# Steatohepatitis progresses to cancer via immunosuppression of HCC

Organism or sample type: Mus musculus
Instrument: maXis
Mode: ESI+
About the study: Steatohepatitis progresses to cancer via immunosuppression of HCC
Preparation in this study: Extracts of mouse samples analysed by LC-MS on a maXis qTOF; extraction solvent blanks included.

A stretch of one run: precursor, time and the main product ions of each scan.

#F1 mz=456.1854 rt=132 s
86.0955, 9; 132.0618, 7; 152.0747, 7; 176.1037, 6; 228.1021, 6; 276.1049, 14; 281.0912, 7; 291.0221, 7; 301.1034, 6; 336.1255, 10; 338.1393, 12; 405.1042, 6; 418.3726, 6; 434.6947, 9; 436.1662, 8; 437.1566, 10; 437.1963, 8; 438.1813, 11; 440.2652, 9; 454.2127, 8; 454.2661, 7; 456.1827, 100

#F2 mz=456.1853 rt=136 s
121.0645, 14; 144.0787, 2; 158.0830, 4; 215.1367, 2; 218.1031, 14; 219.1081, 3; 236.1161, 2; 242.0971, 1; 276.1075, 8; 279.1255, 2; 336.1291, 14; 337.1350, 2; 338.1581, 8; 339.1606, 2; 423.1747, 2; 438.1831, 2; 453.2597, 2; 454.1648, 2; 454.1954, 2; 454.2292, 3; 454.2752, 3; 456.1845, 100

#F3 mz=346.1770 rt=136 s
116.0707, 20; 128.0746, 25; 130.0665, 48; 156.0749, 25; 168.0821, 24; 174.1050, 20; 204.0983, 20; 215.1039, 27; 230.1579, 21; 246.0765, 22; 267.1311, 25; 311.0919, 34; 327.1635, 35; 329.1141, 27; 329.1489, 20; 329.1688, 23; 331.1278, 31; 335.1046, 29; 344.1758, 41; 344.2258, 40; 344.2601, 21; 346.1771, 100

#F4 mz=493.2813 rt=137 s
130.0479, 8; 149.0666, 5; 155.1181, 10; 169.1293, 4; 173.0631, 5; 180.0734, 6; 201.0743, 5; 229.2043, 6; 237.0827, 5; 251.0711, 13; 252.0781, 6; 265.0837, 6; 291.0746, 6; 348.1184, 7; 436.1127, 5; 476.2405, 7; 483.7231, 5; 490.3067, 4; 491.1638, 7; 491.2187, 4; 491.2716, 5; 493.2777, 100

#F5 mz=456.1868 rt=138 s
121.0652, 10; 140.0700, 3; 158.0848, 4; 159.0839, 3; 176.0907, 2; 209.0697, 2; 218.1023, 9; 219.1090, 2; 276.1063, 4; 277.1115, 2; 323.0930, 2; 325.1358, 2; 336.1306, 10; 337.1302, 2; 338.1587, 8; 439.1931, 1; 448.6942, 2; 448.7267, 2; 453.6949, 2; 454.1982, 4; 454.2525, 2; 456.1864, 100

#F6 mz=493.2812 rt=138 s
97.0318, 8; 110.0702, 9; 140.0672, 9; 169.1316, 11; 247.0059, 9; 251.0745, 18; 316.1982, 7; 322.1508, 7; 345.1861, 8; 348.1511, 10; 353.0529, 9; 354.0251, 7; 382.1527, 10; 450.1837, 7; 472.2343, 7; 475.2776, 7; 478.1902, 7; 490.1982, 10; 490.2433, 11; 491.1625, 14; 491.2138, 8; 493.2780, 100

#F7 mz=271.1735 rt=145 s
95.0633, 5; 105.0717, 7; 107.0487, 24; 112.1121, 24; 130.9874, 6; 135.0459, 8; 137.0606, 17; 150.0654, 8; 155.1187, 16; 160.0526, 6; 164.0901, 5; 165.0913, 34; 166.0933, 6; 179.0674, 10; 189.1314, 29; 191.0696, 100; 192.0727, 9; 213.1318, 7; 229.2027, 13; 253.1512, 6; 254.1137, 6; 271.1717, 12

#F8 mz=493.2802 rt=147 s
76.0204, 4; 130.0502, 24; 142.0334, 5; 148.0392, 17; 155.1178, 7; 162.0227, 4; 172.0610, 14; 179.0495, 9; 189.0321, 11; 229.0651, 3; 229.2014, 8; 247.0755, 11; 251.0722, 10; 265.0851, 19; 266.0925, 3; 275.0693, 31; 282.0916, 3; 350.1022, 43; 422.1018, 6; 453.1437, 4; 464.2523, 5; 493.2805, 100

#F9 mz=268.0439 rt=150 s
94.0646, 34; 116.0087, 20; 136.0770, 15; 138.0379, 55; 147.0436, 19; 148.0401, 23; 161.0342, 15; 169.0269, 16; 169.1329, 15; 176.0567, 18; 179.0804, 42; 183.0382, 16; 191.0791, 17; 197.0503, 15; 199.1502, 18; 201.0441, 17; 209.0323, 22; 241.1098, 23; 246.0467, 30; 246.1369, 17; 255.0558, 100; 261.1205, 15

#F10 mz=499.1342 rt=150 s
76.0209, 15; 130.0507, 58; 142.0312, 6; 148.0389, 36; 172.0603, 24; 179.0482, 17; 189.0325, 18; 229.0649, 8; 245.0608, 6; 247.0756, 19; 275.0702, 82; 276.0715, 7; 282.0895, 9; 350.1022, 100; 351.1028, 13; 352.1007, 4; 378.1100, 4; 422.1017, 18; 453.1454, 8; 454.1449, 5; 496.2877, 8; 497.1313, 6

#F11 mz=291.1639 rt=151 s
98.0641, 5; 120.0846, 5; 130.0828, 6; 131.1275, 11; 139.0345, 5; 142.0163, 4; 157.1089, 18; 176.1105, 4; 177.0689, 6; 184.0788, 6; 214.0289, 5; 221.1116, 5; 234.0460, 5; 234.0709, 7; 244.1017, 8; 263.0688, 15; 267.1082, 8; 274.1293, 5; 277.0570, 6; 278.0592, 15; 279.0277, 4; 291.1633, 100

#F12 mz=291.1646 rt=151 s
84.0479, 5; 127.0931, 5; 129.1017, 7; 145.0542, 5; 157.1058, 7; 163.0567, 5; 173.1304, 6; 185.0815, 5; 186.0292, 7; 207.0749, 5; 234.0628, 7; 235.1536, 5; 236.1057, 5; 241.1051, 5; 244.1498, 5; 250.0620, 9; 251.1736, 7; 270.1092, 8; 278.0574, 7; 281.0263, 6; 283.1553, 5; 291.1649, 100
